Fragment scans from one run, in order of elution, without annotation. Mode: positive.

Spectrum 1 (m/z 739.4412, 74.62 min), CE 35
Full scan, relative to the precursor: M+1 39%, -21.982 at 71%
vs [> 60 %]: 381.2711

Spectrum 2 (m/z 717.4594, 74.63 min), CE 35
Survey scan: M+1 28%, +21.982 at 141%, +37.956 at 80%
vs [> 60 %]: 671.3019 / 699.4872
s [25–60 %]: 653.1575 / 672.2740 / 698.5051
m [5–25 %]: 357.2834 / 451.4706 / 474.0547 / 526.2206 / 538.9802 / 564.6861 / 569.2471 / 656.2868 / 673.2831 / 678.6492 / 679.8253 / 681.5046 / 700.2407

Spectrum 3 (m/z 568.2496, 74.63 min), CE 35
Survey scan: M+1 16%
vs [> 60 %]: 493.2745 / 550.2940
s [25–60 %]: 388.3042
m [5–25 %]: 217.0368 / 259.2177 / 276.1533 / 318.2609 / 334.1935 / 421.2822 / 422.2882 / 465.3828 / 502.8957 / 529.9678 / 551.3260 / 558.7117
w [≤ 5 %]: 293.2393 / 504.1620 / 559.3964

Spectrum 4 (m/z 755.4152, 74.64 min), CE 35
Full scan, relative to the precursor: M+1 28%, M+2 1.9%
vs [> 60 %]: 397.2481
s [25–60 %]: 737.5699
m [5–25 %]: 359.2688 / 541.1695 / 582.7108 / 607.3939 / 608.4254 / 624.7044 / 625.3829 / 635.3845 / 679.3599 / 710.4693 / 719.1577 / 736.5965 / 746.5389
w [≤ 5 %]: 389.3438 / 406.4000 / 680.2676

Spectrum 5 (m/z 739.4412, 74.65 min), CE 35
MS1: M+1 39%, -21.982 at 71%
vs [> 60 %]: 381.2907
m [5–25 %]: 382.2778

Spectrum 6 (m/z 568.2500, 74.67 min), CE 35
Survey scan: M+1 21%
vs [> 60 %]: 493.2735 / 550.2695
s [25–60 %]: 388.2456 / 551.3246
m [5–25 %]: 217.0811 / 259.2176 / 276.2091 / 318.2224 / 334.3448 / 421.2823 / 422.3017 / 465.3671 / 502.7964 / 530.0654 / 558.7032
w [≤ 5 %]: 503.7640

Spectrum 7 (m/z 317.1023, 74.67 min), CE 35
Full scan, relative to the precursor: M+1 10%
vs [> 60 %]: 233.0467
m [5–25 %]: 231.0461 / 232.1703

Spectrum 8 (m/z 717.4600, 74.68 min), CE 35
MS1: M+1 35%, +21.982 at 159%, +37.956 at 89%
vs [> 60 %]: 699.4139
s [25–60 %]: 359.3734 / 575.7413 / 653.0799 / 671.3702 / 693.7844
m [5–25 %]: 235.1775 / 409.4959 / 446.6734 / 499.3358 / 518.7692 / 529.0490 / 537.8247 / 543.6492 / 570.3828 / 691.9323 / 698.6398 / 700.5579

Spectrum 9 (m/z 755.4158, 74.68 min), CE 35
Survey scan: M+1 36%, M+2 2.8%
vs [> 60 %]: 397.3503
s [25–60 %]: 607.3912 / 608.2808
m [5–25 %]: 381.1160 / 396.7413 / 413.1948 / 423.2441 / 445.4587 / 575.2265 / 625.0529 / 626.5391 / 653.2960 / 680.4977 / 694.8935 / 697.5207 / 719.3998 / 736.8026 / 737.4874

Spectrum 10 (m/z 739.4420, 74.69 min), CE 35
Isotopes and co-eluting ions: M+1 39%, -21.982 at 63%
vs [> 60 %]: 381.2681
m [5–25 %]: 382.3083

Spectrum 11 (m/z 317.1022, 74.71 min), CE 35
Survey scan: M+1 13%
vs [> 60 %]: 233.0370
m [5–25 %]: 231.0844 / 232.2467

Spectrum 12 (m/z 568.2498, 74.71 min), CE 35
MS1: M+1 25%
vs [> 60 %]: 493.2566 / 550.2654
s [25–60 %]: 388.2742
m [5–25 %]: 259.1501 / 276.0697 / 293.2462 / 318.1889 / 334.2486 / 421.4568 / 422.3910 / 465.3157 / 551.3419
w [≤ 5 %]: 217.0829 / 264.1407 / 476.2971 / 530.0809

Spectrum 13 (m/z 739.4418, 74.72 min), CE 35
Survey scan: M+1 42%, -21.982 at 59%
vs [> 60 %]: 381.2909
m [5–25 %]: 382.3666

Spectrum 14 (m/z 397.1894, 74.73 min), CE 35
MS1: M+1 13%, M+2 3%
vs [> 60 %]: 379.2735
s [25–60 %]: 378.3272
m [5–25 %]: 230.0973 / 242.2483 / 270.7019 / 275.2258 / 307.0704 / 335.4084 / 337.3144 / 338.2584 / 339.2712 / 355.9877 / 369.0245 / 374.1500 / 380.2899 / 388.4084
w [≤ 5 %]: 210.9896 / 291.3206

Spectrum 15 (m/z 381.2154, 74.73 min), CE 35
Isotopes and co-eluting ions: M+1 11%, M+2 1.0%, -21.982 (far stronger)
vs [> 60 %]: 362.7118 / 363.4328
s [25–60 %]: 353.0464 / 371.6805
m [5–25 %]: 219.0354 / 236.0322 / 279.1520 / 323.2064 / 335.3089 / 345.2864 / 357.7657 / 364.4197 / 366.2973
w [≤ 5 %]: 200.8605 / 247.1472 / 337.2462

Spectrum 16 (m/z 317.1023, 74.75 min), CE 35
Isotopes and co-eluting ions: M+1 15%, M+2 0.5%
vs [> 60 %]: 233.0499
m [5–25 %]: 231.0923 / 232.2180

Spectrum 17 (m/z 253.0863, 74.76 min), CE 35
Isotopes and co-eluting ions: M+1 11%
vs [> 60 %]: 150.8997
m [5–25 %]: 128.9373 / 197.1331 / 225.1691 / 238.1353
w [≤ 5 %]: 167.1912

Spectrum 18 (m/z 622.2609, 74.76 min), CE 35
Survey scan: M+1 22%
vs [> 60 %]: 547.1970
s [25–60 %]: 562.2816
m [5–25 %]: 487.3077 / 604.4099
w [≤ 5 %]: 572.2101

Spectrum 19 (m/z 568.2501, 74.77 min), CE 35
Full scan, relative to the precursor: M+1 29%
vs [> 60 %]: 493.3104 / 550.3579
s [25–60 %]: 388.2657 / 494.3070 / 551.3090
m [5–25 %]: 259.1794 / 276.1753 / 293.2764 / 318.2963 / 334.3102 / 389.3041 / 421.3060 / 422.3509 / 465.3132 / 466.2664 / 552.3525
w [≤ 5 %]: 217.0526 / 264.1031

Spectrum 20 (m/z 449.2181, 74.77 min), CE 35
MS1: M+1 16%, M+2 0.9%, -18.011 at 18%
vs [> 60 %]: 431.2109
s [25–60 %]: 399.3508
m [5–25 %]: 245.1851 / 329.3058 / 339.2628 / 371.2364 / 381.2914 / 389.3033 / 413.3550
w [≤ 5 %]: 351.1927

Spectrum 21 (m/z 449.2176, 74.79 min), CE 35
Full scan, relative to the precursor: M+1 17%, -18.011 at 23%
vs [> 60 %]: 431.2368
s [25–60 %]: 399.2114
m [5–25 %]: 245.1495 / 329.2714 / 339.2673 / 371.2813 / 381.1732 / 389.2158 / 413.3102
w [≤ 5 %]: 259.1221 / 331.3152 / 353.2031 / 363.3226

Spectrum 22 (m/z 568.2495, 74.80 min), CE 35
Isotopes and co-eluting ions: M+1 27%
vs [> 60 %]: 493.3139 / 550.3320
s [25–60 %]: 388.3130 / 494.2758 / 551.3268
m [5–25 %]: 217.1331 / 259.2237 / 276.2137 / 293.1910 / 318.2072 / 389.2814 / 421.2715 / 422.2865 / 465.2888 / 466.3657 / 552.2455
w [≤ 5 %]: 260.2040 / 334.3449

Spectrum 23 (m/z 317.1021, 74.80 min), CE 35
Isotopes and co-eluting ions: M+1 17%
vs [> 60 %]: 233.0665
m [5–25 %]: 231.1634 / 234.0329

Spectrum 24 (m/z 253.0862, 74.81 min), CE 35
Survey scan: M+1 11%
vs [> 60 %]: 150.9138
m [5–25 %]: 128.9214 / 225.0925 / 238.0462
w [≤ 5 %]: 197.0788 / 235.0642

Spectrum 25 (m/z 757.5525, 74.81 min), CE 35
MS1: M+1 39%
vs [> 60 %]: 568.4493 / 740.2347
s [25–60 %]: 265.0969 / 394.2129 / 423.2145 / 476.0719 / 497.3649 / 573.5252 / 581.0840 / 629.0560 / 642.6458 / 741.2237
m [5–25 %]: 281.0486 / 437.4789 / 601.1829 / 711.2822 / 722.4588 / 738.0893

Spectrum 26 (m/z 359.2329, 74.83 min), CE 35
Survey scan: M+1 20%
vs [> 60 %]: 342.2310
s [25–60 %]: 300.2274
m [5–25 %]: 148.0147 / 193.2021 / 205.0920 / 272.2145 / 282.3107 / 324.2726 / 341.2386

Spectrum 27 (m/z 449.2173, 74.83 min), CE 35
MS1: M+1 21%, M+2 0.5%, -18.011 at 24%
vs [> 60 %]: 431.2571
s [25–60 %]: 399.2325
m [5–25 %]: 245.0986 / 329.2072 / 371.1891 / 381.3193 / 389.2603 / 413.2251
w [≤ 5 %]: 339.2822

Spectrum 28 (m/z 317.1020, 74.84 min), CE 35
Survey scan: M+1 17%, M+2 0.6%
vs [> 60 %]: 233.0934
m [5–25 %]: 231.2693 / 234.0439

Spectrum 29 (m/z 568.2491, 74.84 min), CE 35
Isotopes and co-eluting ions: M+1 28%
vs [> 60 %]: 493.3052 / 550.2932
s [25–60 %]: 388.2872 / 494.2704 / 551.3062
m [5–25 %]: 259.1994 / 276.2057 / 293.1886 / 318.2549 / 334.3165 / 389.2665 / 421.2595 / 422.2841 / 465.3022 / 552.3394
w [≤ 5 %]: 260.3191 / 319.2332 / 466.3557

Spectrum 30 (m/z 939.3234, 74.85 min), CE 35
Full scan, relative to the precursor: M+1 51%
vs [> 60 %]: 676.6541 / 773.8804 / 791.7902 / 810.2130 / 920.3370
s [25–60 %]: 699.1869 / 739.4711 / 776.8152 / 790.6804 / 819.0903 / 864.0516 / 873.4789 / 877.1459 / 893.5345 / 895.4230 / 902.0607 / 921.9205 / 925.4934

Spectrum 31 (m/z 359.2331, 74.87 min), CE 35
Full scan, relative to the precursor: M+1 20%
vs [> 60 %]: 342.2457
s [25–60 %]: 300.1868 / 341.2422
m [5–25 %]: 148.0364 / 193.1696 / 205.0566 / 272.2678 / 282.2972 / 324.2737

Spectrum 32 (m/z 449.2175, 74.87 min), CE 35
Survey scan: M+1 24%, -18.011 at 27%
vs [> 60 %]: 431.2325
s [25–60 %]: 399.2245
m [5–25 %]: 245.1587 / 329.1935 / 339.2781 / 371.2541 / 381.2966 / 389.2928 / 413.2782

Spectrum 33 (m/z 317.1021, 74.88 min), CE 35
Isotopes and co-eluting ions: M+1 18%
vs [> 60 %]: 233.0193
m [5–25 %]: 231.1946 / 234.0433

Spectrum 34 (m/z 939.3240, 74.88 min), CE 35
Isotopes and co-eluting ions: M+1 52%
vs [> 60 %]: 475.2957
s [25–60 %]: 438.4429 / 448.3323 / 639.5097 / 653.3337 / 697.6961 / 726.2941 / 753.3724 / 773.4832 / 854.9921 / 863.4259 / 877.3126 / 893.2945 / 906.8220 / 920.4728
m [5–25 %]: 617.4662 / 676.5231 / 895.4688

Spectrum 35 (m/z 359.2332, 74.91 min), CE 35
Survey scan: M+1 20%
vs [> 60 %]: 300.2209 / 342.2462
s [25–60 %]: 272.2286
m [5–25 %]: 148.0896 / 193.1566 / 205.0804 / 282.2248 / 324.2984
w [≤ 5 %]: 188.1198

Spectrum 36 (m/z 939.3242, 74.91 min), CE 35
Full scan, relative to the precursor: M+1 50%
vs [> 60 %]: 920.5473 / 921.4971
s [25–60 %]: 371.4272 / 485.1492 / 677.4772 / 743.0427 / 753.6263 / 808.2134 / 825.1845 / 863.5245 / 869.5438 / 895.2411 / 895.8415

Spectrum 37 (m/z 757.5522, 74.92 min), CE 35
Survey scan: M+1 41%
vs [> 60 %]: 479.3788 / 501.5572 / 738.4193 / 739.5383
s [25–60 %]: 278.1909 / 336.0878 / 367.0794 / 441.3913 / 497.7022 / 593.5681 / 675.6071 / 699.5086 / 726.0501
m [5–25 %]: 554.5152 / 563.0911 / 573.5137 / 585.2463 / 711.3748

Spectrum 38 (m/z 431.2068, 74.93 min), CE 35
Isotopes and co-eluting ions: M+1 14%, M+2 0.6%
vs [> 60 %]: 413.2423
s [25–60 %]: 353.1906 / 371.2902 / 381.3235
m [5–25 %]: 189.0708 / 311.1653 / 313.2190 / 321.2261 / 325.2240 / 327.3429 / 335.3145 / 355.2808 / 369.2758 / 373.2674 / 383.3478 / 385.3506 / 395.2332 / 399.3383

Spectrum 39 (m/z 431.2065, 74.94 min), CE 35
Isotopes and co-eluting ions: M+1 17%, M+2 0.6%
vs [> 60 %]: 413.2621
s [25–60 %]: 353.2590 / 371.3128 / 381.2018
m [5–25 %]: 189.1454 / 311.2649 / 313.3360 / 321.2424 / 325.2205 / 327.2990 / 335.2966 / 343.2652 / 355.3554 / 369.2739 / 373.2354 / 385.3602 / 395.3311 / 399.2154

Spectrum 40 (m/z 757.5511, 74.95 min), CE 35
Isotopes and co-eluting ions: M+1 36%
vs [> 60 %]: 614.1519 / 725.9092 / 738.5111 / 739.5227
s [25–60 %]: 301.2358 / 384.3015 / 415.1855 / 441.1648 / 457.0494 / 548.5483 / 592.5752 / 599.1971 / 608.4136 / 643.7919 / 656.5591 / 673.0302 / 679.0530 / 729.1994

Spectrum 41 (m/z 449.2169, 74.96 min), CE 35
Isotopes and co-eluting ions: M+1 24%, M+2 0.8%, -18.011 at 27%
vs [> 60 %]: 431.2460 / 432.2650
s [25–60 %]: 399.2337 / 400.3448
m [5–25 %]: 245.2345 / 246.2691 / 300.3368 / 329.2928 / 330.2615 / 339.1562 / 371.1579 / 372.2231 / 381.1996 / 382.3900 / 389.2258 / 413.3731 / 414.3431 / 422.3125

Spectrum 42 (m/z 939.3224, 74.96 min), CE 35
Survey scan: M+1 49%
vs [> 60 %]: 820.1604 / 921.5695
s [25–60 %]: 357.2578 / 528.9195 / 593.4783 / 602.4305 / 628.2883 / 631.4057 / 776.4130 / 793.4733 / 809.2258 / 891.4843
m [5–25 %]: 718.8441 / 778.8221 / 905.4623

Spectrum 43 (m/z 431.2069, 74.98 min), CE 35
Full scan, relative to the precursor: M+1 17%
vs [> 60 %]: 413.2086
s [25–60 %]: 353.2056 / 371.3212 / 381.2189 / 395.2942
m [5–25 %]: 189.1005 / 311.2670 / 313.3342 / 321.1925 / 325.3201 / 327.2700 / 335.3360 / 343.3152 / 355.3298 / 369.2830 / 373.2972 / 385.3486 / 399.3245

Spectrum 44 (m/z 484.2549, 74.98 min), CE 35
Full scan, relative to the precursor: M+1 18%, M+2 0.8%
vs [> 60 %]: 466.3777
m [5–25 %]: 227.2335 / 278.0894 / 306.3337 / 364.3879 / 365.4287 / 438.4842 / 460.3698 / 465.1933 / 475.0390 / 476.2234
w [≤ 5 %]: 320.0061 / 363.7007 / 397.9179 / 448.4334

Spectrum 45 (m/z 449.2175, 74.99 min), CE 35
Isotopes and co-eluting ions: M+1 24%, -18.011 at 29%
vs [> 60 %]: 431.2351 / 432.2614
s [25–60 %]: 399.2084 / 400.3280
m [5–25 %]: 245.2410 / 246.2249 / 272.2687 / 300.1893 / 329.3057 / 330.2713 / 331.1656 / 340.2290 / 371.2001 / 372.3139 / 381.2997 / 382.3538 / 414.3288 / 422.3342

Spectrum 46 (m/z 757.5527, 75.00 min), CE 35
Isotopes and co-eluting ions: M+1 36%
vs [> 60 %]: 739.1407
s [25–60 %]: 479.3434 / 497.5839 / 524.2319
m [5–25 %]: 317.2166 / 377.1941 / 441.2368 / 489.2031 / 496.8833 / 523.0462 / 598.3430 / 599.7363 / 652.4236 / 680.9077 / 683.8143 / 711.7152 / 718.3773 / 721.4631

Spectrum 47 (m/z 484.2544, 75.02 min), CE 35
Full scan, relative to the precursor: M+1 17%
vs [> 60 %]: 466.2785
m [5–25 %]: 179.1544 / 264.7741 / 341.1001 / 405.8037 / 419.3094 / 420.2264 / 424.2978 / 448.4270 / 455.3850 / 467.2000 / 474.0295
w [≤ 5 %]: 228.0542 / 271.0814 / 297.2018 / 346.2276 / 447.0209 / 449.1483

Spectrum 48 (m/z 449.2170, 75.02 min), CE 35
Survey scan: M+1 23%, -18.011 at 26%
vs [> 60 %]: 431.2293 / 432.3287
s [25–60 %]: 399.2215 / 400.2769
m [5–25 %]: 245.1870 / 246.2216 / 329.3066 / 339.2368 / 371.2260 / 372.3114 / 381.2094 / 382.3338 / 389.3100 / 414.4005
w [≤ 5 %]: 300.2492 / 327.2968 / 413.3408 / 422.4010

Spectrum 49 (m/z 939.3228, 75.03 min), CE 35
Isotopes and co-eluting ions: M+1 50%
vs [> 60 %]: 495.1971 / 833.5062 / 844.5527 / 877.7855 / 894.2036
s [25–60 %]: 419.2332 / 607.4340 / 637.1461 / 650.3088 / 654.4912 / 660.5388 / 791.3323 / 801.3061 / 809.3726 / 829.7075 / 839.5089 / 921.4678 / 922.1641

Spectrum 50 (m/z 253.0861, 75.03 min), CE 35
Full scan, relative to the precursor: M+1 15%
vs [> 60 %]: 150.9429
m [5–25 %]: 128.9419 / 197.1747 / 225.0957 / 238.0652

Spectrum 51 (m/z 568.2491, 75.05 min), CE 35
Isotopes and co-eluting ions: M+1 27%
vs [> 60 %]: 493.2447
s [25–60 %]: 388.2703 / 550.3057
m [5–25 %]: 259.1880 / 318.3384 / 421.2855 / 422.2812 / 465.3608 / 551.3431

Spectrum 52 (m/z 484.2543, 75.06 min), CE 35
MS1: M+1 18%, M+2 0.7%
vs [> 60 %]: 466.3053
m [5–25 %]: 283.0724 / 304.2340 / 326.3138 / 341.1480 / 399.2184 / 449.1878 / 452.1526 / 456.4424 / 475.3346
w [≤ 5 %]: 195.9999 / 230.8005 / 382.2625 / 447.2702

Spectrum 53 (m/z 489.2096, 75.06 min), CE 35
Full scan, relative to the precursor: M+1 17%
vs [> 60 %]: 429.2354 / 471.2676
m [5–25 %]: 335.1896 / 369.3620 / 399.3449

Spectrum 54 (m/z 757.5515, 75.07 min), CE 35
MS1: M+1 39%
vs [> 60 %]: 740.4093
s [25–60 %]: 527.2139 / 552.6401 / 606.9676 / 660.8493 / 692.8116 / 698.1252 / 727.4665
m [5–25 %]: 393.3751 / 497.5947 / 501.3855 / 589.4944 / 614.9787 / 639.3600 / 699.6489 / 721.5124 / 729.5513 / 739.1446

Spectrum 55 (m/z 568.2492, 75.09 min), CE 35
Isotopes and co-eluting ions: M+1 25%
vs [> 60 %]: 493.2243
s [25–60 %]: 388.2963 / 550.2961
m [5–25 %]: 259.2842 / 318.2811 / 421.3076 / 422.2847 / 465.2928 / 551.3481

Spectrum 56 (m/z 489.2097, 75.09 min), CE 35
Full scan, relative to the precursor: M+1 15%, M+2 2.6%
vs [> 60 %]: 429.3383 / 471.3595
m [5–25 %]: 335.2516 / 369.2672 / 399.3163

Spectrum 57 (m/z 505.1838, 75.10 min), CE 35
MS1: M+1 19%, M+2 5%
vs [> 60 %]: 487.2942
s [25–60 %]: 301.1568 / 459.1535 / 495.4832
m [5–25 %]: 257.1690 / 272.2274 / 317.1644 / 368.0652 / 409.2707 / 415.4690 / 420.9382 / 421.8839 / 445.3577 / 451.3093 / 473.0562 / 477.1575 / 488.5434 / 489.8993

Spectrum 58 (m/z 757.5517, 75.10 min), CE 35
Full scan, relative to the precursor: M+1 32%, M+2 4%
vs [> 60 %]: 497.4773 / 525.0850 / 573.9587 / 662.5345 / 717.0283 / 739.8029
s [25–60 %]: 350.2947 / 356.3248 / 361.4061 / 448.1218 / 503.1949 / 566.5427 / 611.3821 / 643.3141 / 644.8460 / 683.5147 / 692.4954 / 714.1663

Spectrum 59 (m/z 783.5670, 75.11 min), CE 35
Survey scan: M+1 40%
vs [> 60 %]: 624.8902 / 639.7603
s [25–60 %]: 532.7542 / 599.5367 / 623.8664 / 654.0614 / 656.4144 / 691.4813 / 734.2953 / 750.3190 / 751.7469 / 758.0825 / 765.1100 / 774.0842
m [5–25 %]: 585.5124 / 625.5989 / 640.3846 / 739.1445

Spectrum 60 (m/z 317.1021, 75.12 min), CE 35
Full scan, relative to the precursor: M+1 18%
vs [> 60 %]: 233.0217
m [5–25 %]: 231.0695 / 232.2165

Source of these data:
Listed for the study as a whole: Petroselinum crispum, blank sample
Acquired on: LTQ-FT (Thermo Fisher Scientific)
Sample: tissue: root; treatment: cultivation shelf grown, 34S labeled; cultivar: Paramount; organism: Petroselinum crispum
Data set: LC-MS analysis of parsley
Accession: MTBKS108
